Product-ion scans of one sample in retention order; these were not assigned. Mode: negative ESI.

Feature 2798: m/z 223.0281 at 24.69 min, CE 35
74.958 5 / 135.058 5 / 136.937 100 / 161.006 4 / 163.089 29 / 177.031 3 / 205.066 5

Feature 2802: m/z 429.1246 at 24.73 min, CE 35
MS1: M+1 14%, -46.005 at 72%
311.140 2 / 383.220 100 / 411.256 3

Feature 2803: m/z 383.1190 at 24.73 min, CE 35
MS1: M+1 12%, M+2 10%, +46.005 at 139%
221.025 3 / 323.151 20 / 341.160 100

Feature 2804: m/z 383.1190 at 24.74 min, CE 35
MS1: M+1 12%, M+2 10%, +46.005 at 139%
223.117 8 / 339.187 100 / 343.158 3

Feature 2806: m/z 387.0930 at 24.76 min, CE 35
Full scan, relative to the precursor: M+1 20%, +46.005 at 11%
123.050 5 / 138.038 9 / 153.001 69 / 182.010 2 / 197.081 29 / 225.128 94 / 267.049 31 / 297.059 3 / 327.176 6 / 341.169 100 / 369.224 3

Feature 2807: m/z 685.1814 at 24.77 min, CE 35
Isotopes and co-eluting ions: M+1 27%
217.092 2 / 303.250 2 / 321.297 4 / 344.937 5 / 363.065 5 / 504.022 2 / 521.147 20 / 539.060 3 / 580.667 7 / 581.279 8 / 625.295 3 / 643.352 3 / 667.222 100

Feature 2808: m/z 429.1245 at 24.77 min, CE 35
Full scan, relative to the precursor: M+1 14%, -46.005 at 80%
383.073 100

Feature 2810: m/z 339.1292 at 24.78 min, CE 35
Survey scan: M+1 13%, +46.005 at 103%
143.058 2 / 160.920 4 / 178.923 13 / 295.226 100 / 323.126 4

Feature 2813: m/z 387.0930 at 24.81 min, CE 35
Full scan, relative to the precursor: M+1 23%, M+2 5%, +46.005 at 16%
123.024 7 / 137.959 10 / 152.969 60 / 163.042 2 / 197.022 28 / 225.015 75 / 267.072 29 / 297.292 2 / 327.024 6 / 341.219 100 / 369.080 2

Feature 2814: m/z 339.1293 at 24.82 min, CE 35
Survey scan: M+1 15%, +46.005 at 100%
142.933 3 / 160.933 4 / 179.040 12 / 208.166 3 / 295.210 100 / 323.199 6

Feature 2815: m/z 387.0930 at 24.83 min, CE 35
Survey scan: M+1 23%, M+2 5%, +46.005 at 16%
118.973 26 / 131.004 14 / 143.097 7 / 149.023 4 / 153.138 5 / 154.032 4 / 155.004 5 / 167.001 5 / 179.083 4 / 182.991 8 / 198.004 6 / 203.145 3 / 209.087 35 / 213.105 3 / 225.068 7 / 226.117 4 / 227.006 15 / 229.073 3 / 243.147 4 / 258.050 3 / 267.964 5 / 269.806 15 / 291.173 12 / 309.045 5 / 325.087 3 / 326.061 5 / 327.921 7 / 341.297 6 / 343.124 100 / 345.234 24 / 346.106 4 / 357.042 3 / 370.250 4 / 370.931 32 / 375.019 3

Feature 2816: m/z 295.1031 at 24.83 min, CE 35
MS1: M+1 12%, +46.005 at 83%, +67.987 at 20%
87.050 4 / 89.003 27 / 97.116 3 / 98.987 3 / 100.900 32 / 112.991 26 / 115.098 2 / 117.089 7 / 118.983 9 / 125.113 2 / 130.987 16 / 133.097 19 / 143.113 30 / 161.040 55 / 161.979 3 / 163.051 5 / 178.973 57 / 179.990 7 / 181.121 89 / 187.054 3 / 191.047 5 / 197.042 2 / 221.175 14 / 223.250 5 / 224.890 18 / 235.030 6 / 237.057 16 / 249.060 41 / 251.158 100 / 267.120 3 / 277.051 8 / 278.050 3

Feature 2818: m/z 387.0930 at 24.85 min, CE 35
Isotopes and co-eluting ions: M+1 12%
113.005 16 / 118.953 24 / 122.917 3 / 143.018 10 / 148.108 4 / 149.029 3 / 161.001 7 / 178.865 3 / 182.090 5 / 198.252 3 / 202.798 5 / 208.927 18 / 214.039 6 / 224.907 2 / 225.913 15 / 227.100 62 / 243.850 2 / 259.041 3 / 278.198 3 / 289.087 3 / 296.900 3 / 302.169 2 / 305.121 4 / 313.136 2 / 321.078 10 / 325.354 6 / 329.029 10 / 329.942 3 / 337.020 3 / 343.218 100 / 345.132 30 / 360.365 4 / 360.993 11 / 369.444 7 / 370.203 2 / 371.051 40

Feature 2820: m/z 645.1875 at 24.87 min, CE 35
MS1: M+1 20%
245.230 4 / 247.243 7 / 265.066 9 / 337.307 3 / 359.155 7 / 379.191 6 / 391.330 4 / 397.120 19 / 414.999 13 / 425.007 3 / 428.137 3 / 435.237 3 / 453.966 5 / 457.206 3 / 470.724 6 / 471.355 43 / 473.029 3 / 481.285 5 / 499.114 3 / 513.202 9 / 514.257 14 / 515.409 10 / 529.234 8 / 552.768 3 / 553.422 4 / 555.082 7 / 561.351 5 / 567.252 4 / 569.253 9 / 573.121 5 / 585.269 13 / 587.089 93 / 597.345 11 / 605.304 79 / 615.333 100 / 629.219 25

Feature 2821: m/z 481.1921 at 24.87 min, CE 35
207.971 17 / 223.145 10 / 231.110 13 / 243.868 13 / 245.104 4 / 255.211 14 / 258.033 9 / 282.059 13 / 299.105 6 / 300.899 13 / 307.144 8 / 317.234 6 / 319.136 5 / 323.189 12 / 325.250 100 / 333.169 15 / 337.094 20 / 339.077 31 / 349.184 11 / 351.276 6 / 351.935 30 / 356.148 8 / 362.940 29 / 365.225 25 / 375.241 7 / 382.785 26 / 392.928 14 / 396.992 12 / 409.133 10 / 419.145 7 / 421.112 25 / 435.223 28 / 437.219 16 / 451.441 30 / 461.719 5 / 463.181 61

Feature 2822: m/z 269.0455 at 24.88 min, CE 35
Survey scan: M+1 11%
107.083 3 / 116.938 4 / 148.964 33 / 150.947 18 / 159.040 3 / 160.956 3 / 176.208 3 / 178.984 4 / 181.020 9 / 182.092 3 / 183.101 12 / 185.044 6 / 197.092 5 / 198.078 2 / 201.040 12 / 202.243 2 / 207.047 3 / 209.024 3 / 209.944 3 / 223.076 75 / 224.202 11 / 225.135 100 / 226.068 6 / 227.110 6 / 238.103 3 / 238.993 4 / 241.216 15 / 251.157 21 / 254.162 4

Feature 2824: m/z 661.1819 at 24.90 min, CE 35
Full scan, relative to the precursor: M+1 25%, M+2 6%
278.976 3 / 411.086 7 / 435.242 3 / 453.191 7 / 454.216 3 / 471.229 65 / 472.316 49 / 495.059 3 / 496.180 6 / 513.207 11 / 514.149 21 / 544.133 3 / 567.163 13 / 568.239 10 / 585.232 31 / 586.238 34 / 601.082 8 / 602.216 7 / 611.564 2 / 612.253 5 / 619.345 6 / 620.330 4 / 629.188 70 / 630.244 100 / 643.191 27 / 644.285 30

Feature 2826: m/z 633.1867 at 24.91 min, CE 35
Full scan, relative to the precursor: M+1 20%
329.087 2 / 411.124 5 / 429.237 11 / 471.163 6 / 525.258 7 / 543.148 2 / 569.302 4 / 573.200 2 / 601.293 100 / 615.384 3

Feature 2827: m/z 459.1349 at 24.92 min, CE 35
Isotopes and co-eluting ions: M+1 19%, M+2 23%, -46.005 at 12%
221.046 3 / 231.231 3 / 236.920 10 / 257.090 4 / 263.307 3 / 278.254 8 / 279.136 11 / 281.022 20 / 293.265 6 / 297.109 10 / 306.169 11 / 323.031 4 / 327.831 5 / 329.674 5 / 330.343 4 / 339.251 6 / 340.961 6 / 359.255 7 / 370.982 4 / 375.983 2 / 381.981 2 / 385.301 4 / 399.095 6 / 410.439 6 / 413.183 100 / 414.167 4 / 415.399 14 / 417.996 3 / 441.161 35 / 442.212 4 / 450.054 10

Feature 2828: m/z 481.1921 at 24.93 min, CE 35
147.069 6 / 173.093 14 / 248.962 6 / 257.053 9 / 262.052 13 / 288.241 7 / 307.261 13 / 312.674 24 / 319.304 18 / 325.185 70 / 333.138 6 / 338.994 19 / 352.256 14 / 360.188 15 / 363.100 79 / 367.143 18 / 381.051 13 / 382.889 9 / 388.862 10 / 392.977 8 / 409.122 15 / 410.267 18 / 417.241 30 / 418.015 9 / 423.021 9 / 434.959 100 / 443.071 15 / 447.161 33 / 463.204 69

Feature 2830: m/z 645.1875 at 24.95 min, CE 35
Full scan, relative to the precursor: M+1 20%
377.226 2 / 381.119 2 / 393.281 2 / 435.244 4 / 453.164 9 / 513.212 36 / 567.218 23 / 585.186 100 / 603.285 8

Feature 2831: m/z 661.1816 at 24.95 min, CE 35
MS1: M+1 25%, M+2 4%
318.059 2 / 321.034 4 / 361.328 5 / 377.231 2 / 411.204 4 / 412.058 5 / 435.254 2 / 453.087 7 / 454.126 7 / 455.272 3 / 464.287 2 / 471.146 51 / 472.268 67 / 481.199 4 / 482.010 2 / 495.102 6 / 496.356 4 / 513.338 20 / 514.325 7 / 526.265 5 / 555.412 3 / 568.296 15 / 585.277 25 / 586.289 40 / 588.364 6 / 601.291 7 / 602.298 9 / 611.325 3 / 612.474 3 / 618.257 4 / 619.634 6 / 620.362 10 / 629.196 28 / 630.234 100 / 643.322 8 / 644.234 37

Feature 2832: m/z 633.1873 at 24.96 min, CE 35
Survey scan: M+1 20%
244.775 4 / 411.238 12 / 429.228 7 / 471.344 10 / 525.249 4 / 543.178 6 / 569.116 7 / 601.171 100 / 615.176 3

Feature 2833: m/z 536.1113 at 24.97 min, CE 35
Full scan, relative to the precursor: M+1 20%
178.966 3 / 184.918 3 / 206.145 4 / 254.100 20 / 263.128 3 / 272.144 3 / 286.233 5 / 287.997 5 / 306.107 7 / 320.107 8 / 323.191 8 / 341.256 28 / 355.205 7 / 365.141 7 / 373.213 32 / 382.240 3 / 383.222 18 / 389.045 4 / 395.042 5 / 407.011 40 / 414.296 4 / 417.223 6 / 433.233 12 / 434.404 3 / 435.193 14 / 440.051 11 / 452.299 40 / 457.961 5 / 461.178 9 / 466.155 5 / 470.239 100 / 484.032 20 / 500.202 5 / 502.327 75 / 516.146 4 / 518.124 88

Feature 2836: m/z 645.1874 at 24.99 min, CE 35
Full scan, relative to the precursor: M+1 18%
321.318 2 / 381.206 4 / 435.151 3 / 453.223 14 / 471.275 3 / 513.131 36 / 555.308 3 / 567.234 30 / 585.250 100 / 603.272 11 / 613.163 3

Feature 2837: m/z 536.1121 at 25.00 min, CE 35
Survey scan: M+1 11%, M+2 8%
178.994 3 / 197.136 4 / 231.035 4 / 254.134 10 / 272.096 6 / 320.049 7 / 323.130 12 / 341.268 24 / 355.080 13 / 357.366 4 / 373.116 37 / 383.195 18 / 395.016 4 / 401.302 6 / 406.458 6 / 407.088 23 / 408.136 5 / 415.069 5 / 416.968 4 / 426.233 11 / 433.338 7 / 434.253 3 / 435.251 11 / 440.126 7 / 449.129 3 / 452.235 38 / 458.106 7 / 460.946 10 / 466.145 4 / 468.115 3 / 470.270 86 / 474.183 4 / 484.178 13 / 502.268 44 / 518.080 100 / 518.862 4

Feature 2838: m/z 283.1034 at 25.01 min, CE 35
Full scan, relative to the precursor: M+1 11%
103.004 12 / 120.904 3 / 149.876 3 / 161.102 2 / 172.868 2 / 191.212 3 / 221.227 3 / 237.105 46 / 239.238 11 / 249.049 18 / 255.094 7 / 256.297 2 / 265.116 5 / 267.081 3 / 268.032 100 / 269.151 3

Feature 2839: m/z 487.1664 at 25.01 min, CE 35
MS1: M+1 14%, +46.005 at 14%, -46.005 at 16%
143.104 6 / 175.205 17 / 180.889 5 / 191.138 14 / 199.176 12 / 223.178 15 / 227.944 6 / 242.220 7 / 243.203 9 / 258.262 7 / 279.293 9 / 290.323 5 / 290.944 18 / 311.022 10 / 313.075 27 / 319.227 7 / 322.955 5 / 325.250 23 / 330.989 4 / 339.201 24 / 341.030 13 / 343.264 59 / 350.958 12 / 367.273 5 / 369.065 15 / 389.111 100 / 397.208 11 / 399.259 8 / 400.146 10 / 401.299 4 / 402.043 13 / 425.999 4 / 441.210 20 / 443.258 10 / 455.469 5 / 469.380 81

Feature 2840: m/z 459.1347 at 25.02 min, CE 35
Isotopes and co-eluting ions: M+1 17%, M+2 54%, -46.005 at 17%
147.044 4 / 164.984 3 / 172.993 3 / 237.099 8 / 254.830 7 / 259.117 4 / 268.974 9 / 277.723 10 / 279.184 9 / 281.033 12 / 283.245 4 / 297.195 23 / 299.286 3 / 306.304 21 / 306.990 5 / 314.002 6 / 319.167 3 / 323.187 4 / 324.947 4 / 340.003 3 / 341.319 7 / 343.321 6 / 358.990 12 / 366.774 9 / 372.314 10 / 386.738 3 / 397.262 3 / 403.764 3 / 411.204 3 / 413.283 100 / 415.298 25 / 425.338 3 / 426.220 9 / 430.847 3 / 440.024 4 / 441.287 36

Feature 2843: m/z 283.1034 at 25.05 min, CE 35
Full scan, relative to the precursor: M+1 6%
103.015 5 / 147.097 4 / 151.927 3 / 161.049 4 / 179.057 5 / 196.068 4 / 196.996 2 / 204.839 3 / 209.118 8 / 227.010 4 / 237.041 23 / 239.122 21 / 249.111 11 / 255.087 3 / 265.108 7 / 266.149 3 / 268.020 100

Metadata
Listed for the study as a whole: Petroselinum crispum, blank sample
Mass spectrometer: LTQ-FT (Thermo Fisher Scientific)
Sample: tissue: shoot; organism: Petroselinum crispum; cultivar: Paramount
Study: LC-MS analysis of parsley
Accession: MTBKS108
